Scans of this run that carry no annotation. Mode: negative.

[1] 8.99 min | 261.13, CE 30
mz,intensity
56.9050,2
63.9092,2
87.9307,2
90.9332,2
92.1044,2
108.0979,2
124.9839,2
125.0973,58
146.9240,4
158.9253,16
169.0877,2
184.9455,2
187.0976,100
188.1009,3
193.0483,7

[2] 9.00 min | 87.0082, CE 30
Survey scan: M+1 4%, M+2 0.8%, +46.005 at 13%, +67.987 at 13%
mz,intensity
57.1370,3
59.0128,4
74.0712,3
87.0082,100

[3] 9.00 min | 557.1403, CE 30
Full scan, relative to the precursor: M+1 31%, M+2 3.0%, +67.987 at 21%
mz,intensity
69.0462,1
118.1389,1
148.9574,2
160.0400,7
162.0561,23
164.1642,1
188.0358,6
202.0499,1
204.0667,6
206.0453,100
207.0493,4
216.9444,7
216.9980,1
248.0554,11
284.9328,1
290.0657,8
350.0875,4
396.7463,1
435.1342,1

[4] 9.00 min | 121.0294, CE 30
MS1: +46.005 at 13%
mz,intensity
52.7597,5
61.9877,9
74.4781,6
82.1743,6
121.0295,100

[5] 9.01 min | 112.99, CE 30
mz,intensity
68.9951,100
84.9902,5

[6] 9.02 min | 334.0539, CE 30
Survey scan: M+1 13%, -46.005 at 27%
mz,intensity
66.9994,2
68.9949,29
91.9194,2
112.9854,100
113.9887,2
145.1657,2
152.9020,2
154.9467,4
170.9413,9
179.0226,2
196.8944,2
198.9370,9
199.0435,13
210.8277,2
224.8205,2
242.9928,2

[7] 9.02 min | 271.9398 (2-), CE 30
mz,intensity
50.4958,9
60.5570,10
66.1171,9
74.3124,10
78.3744,9
78.9585,100
109.5091,12
111.0198,78
122.1989,12
160.7889,11
161.2366,12
184.9501,10
209.0017,11
214.9161,9
251.2818,11
300.8170,20
411.0943,12

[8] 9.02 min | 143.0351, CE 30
mz,intensity
54.9606,4
71.0128,5
75.0081,76
78.9584,24
96.9691,100
98.9064,7
114.9512,5
143.0352,5

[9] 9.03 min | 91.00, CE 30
mz,intensity
53.9847,100
69.2053,85
77.5615,79
80.1343,79

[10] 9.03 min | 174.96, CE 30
mz,intensity
118.9664,9
146.9613,100
147.9648,2
174.9561,9

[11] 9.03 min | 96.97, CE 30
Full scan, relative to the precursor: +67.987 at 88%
mz,intensity
78.9585,100
96.9694,19

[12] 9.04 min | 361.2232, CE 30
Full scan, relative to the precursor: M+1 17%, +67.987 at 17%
mz,intensity
74.0241,12
76.0977,7
102.1124,6
134.1202,7
156.9554,7
361.2231,100

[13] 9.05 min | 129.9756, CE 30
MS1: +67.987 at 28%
mz,intensity
61.9877,100
63.9482,2
72.0888,2
84.9846,13
85.0294,3
88.9933,2
102.9881,12

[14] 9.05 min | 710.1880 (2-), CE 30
mz,intensity
113.6466,3
122.8947,4
160.0405,16
161.8986,3
162.0564,33
188.0354,31
189.0393,4
190.0142,4
206.0451,100
207.0481,7
229.7488,4
248.0556,26
308.0790,5
345.6559,4
350.0873,7
446.3843,4
701.1774,5
928.7752,5

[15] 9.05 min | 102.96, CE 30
mz,intensity
59.0130,87
74.9611,100
75.0084,54

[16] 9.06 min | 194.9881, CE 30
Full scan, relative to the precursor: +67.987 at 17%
mz,intensity
82.9888,11
92.9285,15
96.9690,4
126.9794,42
130.9928,100

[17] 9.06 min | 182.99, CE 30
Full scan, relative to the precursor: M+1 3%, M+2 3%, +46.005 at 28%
mz,intensity
68.9951,26
83.0247,3
94.9167,3
112.9854,100
113.9891,4
138.9073,1
154.9512,1

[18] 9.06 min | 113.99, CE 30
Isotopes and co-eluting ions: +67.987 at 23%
mz,intensity
68.9950,100
69.9985,2
84.9903,5

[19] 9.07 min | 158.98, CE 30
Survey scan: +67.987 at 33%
mz,intensity
72.9487,1
76.0271,1
78.9587,2
79.0327,1
82.1132,1
97.0654,1
99.0713,1
102.9883,33
103.9895,2
115.0767,1
130.9837,100
131.9845,11
158.9786,3

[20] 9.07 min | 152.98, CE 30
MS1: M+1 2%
mz,intensity
64.9982,15
68.9953,2
96.8568,1
108.9886,100
109.0293,32
110.0324,1
112.9857,5
135.0091,6
152.9779,19

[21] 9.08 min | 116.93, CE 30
mz,intensity
59.0130,1
71.0128,1
73.0288,12
99.0080,2
99.9254,14
100.9013,1
116.9284,100

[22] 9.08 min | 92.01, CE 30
mz,intensity
55.4906,29
58.6065,26
65.0137,100

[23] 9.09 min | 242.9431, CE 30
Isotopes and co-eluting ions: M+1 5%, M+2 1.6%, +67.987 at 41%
mz,intensity
118.9661,1
146.9613,78
147.9650,1
174.9560,100
175.9592,2

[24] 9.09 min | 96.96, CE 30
mz,intensity
78.9585,100
96.9598,33

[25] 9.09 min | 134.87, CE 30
mz,intensity
53.0110,99
76.0605,100

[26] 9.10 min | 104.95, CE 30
mz,intensity
56.5056,100
60.0214,85
98.9217,81

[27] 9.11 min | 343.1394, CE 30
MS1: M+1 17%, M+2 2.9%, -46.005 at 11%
mz,intensity
59.0130,16
69.0341,3
71.0132,17
73.0289,29
74.9562,3
85.0292,23
88.9304,3
97.0292,5
101.0241,32
102.0013,3
106.9861,3
113.0246,5
115.0401,5
161.0457,4
163.0609,100
227.0570,3
265.8720,3
297.1341,60
298.1378,5
333.9634,4

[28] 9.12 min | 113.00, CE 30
mz,intensity
68.9951,100
84.9902,5
112.9990,1

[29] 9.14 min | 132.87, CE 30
mz,intensity
68.9948,3
71.0131,8
75.0079,2
96.9694,3
115.0038,18
132.8679,100

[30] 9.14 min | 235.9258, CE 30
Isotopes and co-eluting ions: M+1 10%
mz,intensity
74.2809,65
103.9195,100
138.9293,79

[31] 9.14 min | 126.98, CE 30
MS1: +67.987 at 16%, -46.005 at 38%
mz,intensity
75.9800,2
82.9889,100
98.9842,6
126.9795,16

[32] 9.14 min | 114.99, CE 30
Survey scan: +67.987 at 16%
mz,intensity
68.9951,100
69.9984,22
71.0496,10
102.9884,18

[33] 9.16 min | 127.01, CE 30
mz,intensity
82.9456,2
82.9890,100
86.0246,2
98.9842,5

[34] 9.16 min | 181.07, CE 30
mz,intensity
59.0130,2
68.9951,9
71.0130,2
84.9902,1
86.9860,13
89.0239,1
92.9195,4
92.9933,4
101.0241,2
112.9854,100
113.9893,2
136.9099,3
136.9835,22
181.0720,5

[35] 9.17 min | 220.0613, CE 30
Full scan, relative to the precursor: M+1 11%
mz,intensity
66.0952,1
78.9585,5
108.9886,2
144.0454,15
152.9784,8
153.0167,1
160.0399,12
162.0560,44
163.0596,2
178.0506,1
188.0355,100
189.0385,8
189.0887,1
220.0615,8

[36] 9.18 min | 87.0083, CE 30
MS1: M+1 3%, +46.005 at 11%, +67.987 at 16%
mz,intensity
59.0129,5
78.5545,5
87.0082,100

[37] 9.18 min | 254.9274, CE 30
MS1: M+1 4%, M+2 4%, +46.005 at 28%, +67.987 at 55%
mz,intensity
56.9027,3
74.0664,4
78.9586,35
93.0653,4
112.9853,9
186.9409,100
216.8504,4

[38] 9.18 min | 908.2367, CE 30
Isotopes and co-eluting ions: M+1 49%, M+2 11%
mz,intensity
108.9870,4
162.0563,19
188.0361,9
204.0168,4
204.0665,6
206.0455,100
248.0556,36
262.9525,4
278.0686,5
290.0656,5
295.7972,4
303.7675,5
350.0896,27
410.8794,5
557.1384,8

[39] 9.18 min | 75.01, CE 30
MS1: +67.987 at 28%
mz,intensity
58.3192,1
72.9923,3
75.0082,100

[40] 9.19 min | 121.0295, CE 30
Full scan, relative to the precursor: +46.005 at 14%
mz,intensity
53.8984,9
112.7267,9
118.8557,10
121.0295,100

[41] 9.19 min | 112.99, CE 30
mz,intensity
68.9950,100
84.9901,6

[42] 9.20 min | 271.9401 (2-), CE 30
mz,intensity
57.3854,12
61.3350,12
78.9586,100
93.5073,13
106.9585,13
111.0196,88
128.5584,10
158.9522,18
204.9561,17
214.6529,13
256.8744,13
316.6305,11
352.8960,13
404.9857,12
415.7718,14
518.3632,13

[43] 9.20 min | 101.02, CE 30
mz,intensity
61.9877,80
73.0286,100

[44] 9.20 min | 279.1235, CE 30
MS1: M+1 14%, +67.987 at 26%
mz,intensity
52.0664,3
57.0336,6
80.9142,3
92.1044,4
97.0292,3
109.0292,3
109.0624,4
137.0611,7
139.0761,100
140.0800,3
168.0788,30
187.1127,20
205.1229,33
279.1236,3

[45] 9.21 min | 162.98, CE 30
mz,intensity
59.0128,3
81.0224,3
94.9948,3
100.0858,3
118.9928,100
119.0502,3

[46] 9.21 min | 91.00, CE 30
mz,intensity
53.9585,79
58.2667,95
58.7624,100
71.2529,89

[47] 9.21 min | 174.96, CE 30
mz,intensity
118.9663,12
146.9613,100
147.9651,2
174.9561,9

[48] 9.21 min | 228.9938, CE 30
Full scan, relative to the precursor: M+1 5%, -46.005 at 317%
mz,intensity
68.9950,11
92.9279,3
112.9858,100
132.8406,3
132.9814,10
132.9917,5
160.9758,5
161.0841,3
182.9885,38

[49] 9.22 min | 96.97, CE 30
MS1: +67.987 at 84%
mz,intensity
78.9585,100
79.9567,1
96.9694,20

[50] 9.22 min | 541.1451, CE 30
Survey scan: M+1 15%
mz,intensity
106.9547,5
139.9459,6
162.0563,33
206.0455,100
213.2314,6
308.8965,7

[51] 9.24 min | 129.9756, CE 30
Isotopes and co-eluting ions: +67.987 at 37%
mz,intensity
61.9877,100
84.9846,12
85.0289,2
87.0448,2
102.9884,12
104.9685,2
113.0241,2

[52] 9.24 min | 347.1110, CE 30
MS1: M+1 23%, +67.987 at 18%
mz,intensity
92.1049,24
122.8704,18
139.0761,100
153.8441,18
155.1098,18
205.1231,25

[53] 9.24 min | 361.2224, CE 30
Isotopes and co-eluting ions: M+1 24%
mz,intensity
99.1189,7
101.1006,6
102.9160,7
269.9019,6
272.7010,7
294.0874,7
303.7725,6
321.3101,7
361.2228,100

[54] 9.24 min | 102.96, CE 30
mz,intensity
57.0338,36
59.0128,99
74.9611,100
75.0078,33
102.9567,28

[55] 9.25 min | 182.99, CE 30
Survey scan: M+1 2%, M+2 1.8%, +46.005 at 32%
mz,intensity
68.9951,28
94.9168,3
112.9857,100
113.9894,5
138.9068,3
154.9516,2

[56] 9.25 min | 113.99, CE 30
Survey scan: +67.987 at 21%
mz,intensity
68.9950,100
69.9984,2
84.9904,5

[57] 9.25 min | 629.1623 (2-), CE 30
mz,intensity
93.6475,4
121.4966,4
147.4518,5
155.2692,4
160.0402,15
162.0562,43
164.7507,4
188.0360,23
204.0654,7
206.0452,100
207.0504,4
248.0550,29
280.7563,5
290.0660,5
350.0876,8
472.0982,5
510.3888,4
566.8298,5
701.1829,10
702.1827,7

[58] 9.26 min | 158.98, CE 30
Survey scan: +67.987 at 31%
mz,intensity
78.9585,5
97.0655,2
102.9884,29
130.9834,100
131.9845,9
158.9787,2

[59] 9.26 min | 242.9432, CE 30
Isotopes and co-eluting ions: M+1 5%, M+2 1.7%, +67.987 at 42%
mz,intensity
118.9664,2
146.9613,78
174.9561,100
175.9585,2

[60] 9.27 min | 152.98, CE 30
mz,intensity
64.9981,13
108.9886,100
109.0293,22
112.9854,3
135.0092,7
152.9781,22

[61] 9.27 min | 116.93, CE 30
mz,intensity
55.9275,1
57.9094,1
73.0288,14
75.0082,1
99.0081,1
99.9254,15
116.9284,100

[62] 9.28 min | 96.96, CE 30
mz,intensity
78.9585,100
79.9567,1
96.9598,36

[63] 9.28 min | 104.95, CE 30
mz,intensity
58.0362,54
63.6716,55
76.9580,100
92.5099,55

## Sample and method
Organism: Zea mays
MS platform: Thermo Q Exactive Orbitrap
Treatment: control temperature (normal day / normal night)
Material: Maize kernel
Time: 16 days after pollination
Method: negative mode
This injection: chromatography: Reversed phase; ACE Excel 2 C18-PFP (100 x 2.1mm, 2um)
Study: 2014 Biotron Experiment Metabolites
